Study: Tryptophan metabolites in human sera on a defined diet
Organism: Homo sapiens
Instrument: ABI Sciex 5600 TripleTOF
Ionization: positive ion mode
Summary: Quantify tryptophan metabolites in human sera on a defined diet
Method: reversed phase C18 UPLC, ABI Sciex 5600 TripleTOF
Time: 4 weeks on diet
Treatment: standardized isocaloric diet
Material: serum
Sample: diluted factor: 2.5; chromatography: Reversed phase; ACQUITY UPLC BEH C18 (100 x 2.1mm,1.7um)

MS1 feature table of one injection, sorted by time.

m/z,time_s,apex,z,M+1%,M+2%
212.186,775,2.9e2,-,-,-
197.173,775,2.4e2,-,-,-
374.271,775,2.2e2,-,-,-
307.187,775,1.4e2,-,-,-
215.148,775,1.4e2,-,-,-
194.135,775,1.3e2,-,-,-
239.261,775,1.1e2,-,-,-
489.376,777,3.9e2,-,-,-
312.362,777,2.6e2,-,-,-
269.204,777,2.6e2,-,-,-
300.176,777,1.7e2,-,-,-
299.173,777,1.5e2,-,-,-
239.188,780,9.4e2,-,-,-
366.267,780,8.4e2,-,-,-
329.267,780,4.9e2,-,-,-
276.264,780,3.1e2,-,-,-
321.244,780,2.6e2,-,-,-
393.277,780,2.4e2,-,-,-
317.209,780,2.3e2,-,-,-
227.224,780,2.2e2,-,-,-
255.185,780,2.2e2,-,-,-
183.156,780,1.8e2,-,-,-
135.129,780,1.8e2,-,-,-
416.320,780,1.7e2,-,-,-
335.220,780,1.2e2,-,-,-
263.192,780,1.1e2,-,-,-
295.261,780,1.0e2,-,-,-
295.223,782,6.7e2,-,-,-
229.167,782,6.2e2,-,-,-
221.213,782,5.8e2,-,-,-
177.144,782,4.2e2,-,-,-
296.254,782,3.5e2,-,-,-
203.200,782,2.5e2,-,-,-
447.285,782,2.3e2,-,-,-
423.409,782,2.0e2,-,-,-
445.419,782,2.0e2,-,-,-
355.149,782,1.4e2,-,-,-
372.388,784,8.7e2,-,-,-
363.256,784,2.8e2,-,-,-
393.344,784,2.5e2,-,-,-
395.286,784,1.9e2,-,-,-
485.368,787,5.2e2,-,-,-
291.189,787,3.7e2,-,-,-
477.350,787,3.6e2,-,-,-
290.241,787,3.5e2,-,-,-
397.265,787,3.0e2,-,-,-
335.258,787,2.3e2,-,-,-
365.272,787,2.1e2,-,-,-
311.257,787,1.8e2,-,-,-
307.258,787,1.8e2,-,-,-
469.340,789,9.4e2,-,-,-
337.281,789,4.2e2,-,-,-
153.141,789,3.3e2,-,-,-
351.251,789,2.5e2,-,-,-
349.227,789,2.5e2,-,-,-
425.815,789,2.4e2,-,-,-
400.317,789,2.3e2,-,-,-
466.867,789,1.6e2,-,-,-
436.392,789,1.4e2,-,-,-
492.367,791,6.5e2,-,-,-
414.406,791,6.2e2,-,-,-
491.357,791,6.0e2,-,-,-
313.236,791,4.8e2,-,-,-
430.426,791,4.0e2,-,-,-
279.225,791,3.0e2,-,-,-
423.327,791,1.9e2,-,-,-
467.362,791,1.9e2,-,-,-
488.881,791,1.1e2,-,-,-
249.209,794,6.5e2,-,-,-
447.329,794,5.6e2,2,31,-
359.262,794,5.1e2,-,-,-
282.275,794,3.9e2,-,-,-
395.252,794,3.7e2,-,-,-
309.238,794,3.7e2,-,-,-
267.225,794,3.1e2,-,-,-
400.817,794,2.7e2,-,-,-
444.852,794,2.3e2,-,-,-
291.226,794,1.9e2,-,-,-
363.221,794,1.7e2,-,-,-
409.803,794,1.7e2,-,-,-
241.277,794,1.4e2,-,-,-
69.998,794,1.4e2,-,-,-
378.802,794,1.3e2,-,-,-
391.827,794,1.2e2,-,-,-
84.003,794,1.1e2,-,-,-
220.202,794,1.1e2,-,-,-
213.170,796,4.6e2,-,-,-
241.205,796,4.3e2,-,-,-
343.826,796,3.4e2,-,-,-
351.219,796,3.4e2,-,-,-
327.246,796,2.2e2,-,-,-
356.336,796,1.8e2,-,-,-
449.415,796,1.8e2,-,-,-
404.836,796,1.6e2,-,-,-
253.241,796,1.4e2,-,-,-
351.293,796,9.6e1,-,-,-
125.107,798,5.8e2,-,-,-
149.073,798,3.5e2,-,-,-
479.318,798,2.2e2,-,-,-
450.351,800,4.9e2,-,-,-
281.278,800,3.9e2,-,-,-
221.176,800,3.5e2,-,-,-
243.236,800,3.4e2,-,-,-
418.297,800,3.3e2,-,-,-
271.292,800,3.1e2,-,-,-
255.223,800,2.5e2,-,-,-
356.332,800,1.9e2,-,-,-
381.394,800,1.8e2,-,-,-
414.272,800,1.8e2,-,-,-
384.872,800,1.7e2,-,-,-
377.271,800,1.5e2,-,-,-
183.156,800,1.2e2,-,-,-
296.291,803,9.3e2,-,-,-
498.368,803,9.0e2,-,-,-
67.033,803,7.1e2,-,-,-
296.327,803,6.0e2,-,-,-
495.891,803,4.7e2,-,-,-
430.431,803,4.5e2,-,-,-
55.044,803,4.3e2,-,-,-
52.021,803,4.0e2,-,-,-
108.089,803,3.5e2,-,-,-
474.370,803,3.4e2,-,-,-
385.377,803,3.0e2,-,-,-
487.877,803,2.4e2,2,73,-
409.303,803,1.9e2,-,-,-
273.199,803,1.3e2,-,-,-
355.325,803,1.2e2,-,-,-
123.091,803,9.6e1,-,-,-
53.847,803,8.3e1,-,-,-
480.364,805,8.7e2,-,-,-
443.345,805,7.2e2,2,34,-
497.407,805,7.1e2,-,-,-
172.150,805,6.8e2,-,-,-
431.439,805,6.2e2,1,26,-
473.875,805,5.2e2,-,-,-
214.203,805,5.0e2,-,-,-
400.322,805,5.0e2,-,-,-
465.360,805,4.4e2,-,-,-
155.121,805,3.7e2,-,-,-
188.147,805,2.2e2,-,-,-
298.307,805,2.1e2,-,-,-
135.092,805,1.5e2,-,-,-
463.391,805,1.4e2,-,-,-
399.314,807,7.8e2,2,52,-
331.299,807,7.8e2,1,25,-
498.373,807,7.6e2,-,-,-
429.843,807,6.4e2,-,-,-
421.332,807,6.3e2,2,42,-
451.858,807,5.7e2,-,-,-
170.134,807,3.6e2,-,-,-
194.135,807,3.2e2,-,-,-
153.105,807,2.7e2,-,-,-
323.259,807,2.0e2,-,-,-
255.258,807,2.0e2,-,-,-
378.369,807,1.9e2,-,-,-
261.177,807,1.9e2,-,-,-
385.328,807,1.8e2,-,-,-
313.181,807,1.8e2,-,-,-
165.106,807,1.6e2,-,-,-
145.135,807,1.3e2,-,-,-
420.806,807,1.2e2,-,-,-
437.304,810,9.2e2,-,-,-
334.273,810,8.0e2,-,-,-
367.251,810,7.5e2,-,-,-
388.289,810,7.0e2,2,43,-
383.349,810,5.2e2,-,-,-
415.318,810,4.6e2,-,-,-
449.304,810,4.5e2,-,-,-
384.369,810,4.3e2,-,-,-
407.828,810,4.2e2,-,-,-
419.362,810,4.0e2,-,-,-
347.259,810,3.9e2,-,-,-
344.355,810,3.6e2,-,-,-
366.344,810,3.4e2,-,-,-
199.188,810,2.6e2,-,-,-
364.324,810,2.5e2,-,-,-
345.267,810,2.2e2,-,-,-
391.880,810,1.8e2,-,-,-
311.252,810,1.4e2,-,-,-
411.383,810,1.4e2,-,-,-
309.242,810,1.3e2,-,-,-
295.184,810,1.0e2,-,-,-
430.938,812,6.8e2,-,-,-
211.133,812,5.0e2,-,-,-
159.153,812,3.9e2,-,-,-
251.191,812,3.4e2,-,-,-
377.296,812,3.1e2,-,-,-
387.316,812,2.1e2,-,-,-
179.160,812,1.9e2,-,-,-
282.279,812,1.9e2,-,-,-
416.332,812,1.9e2,-,-,-
370.354,812,1.9e2,-,-,-
406.385,812,1.7e2,2,49,-
163.127,812,9.4e1,-,-,-
307.297,814,9.5e2,-,-,-
453.298,814,6.8e2,-,-,-
460.351,814,6.1e2,-,-,-
366.274,814,4.1e2,-,-,-
333.242,814,1.8e2,-,-,-
295.258,814,1.2e2,-,-,-
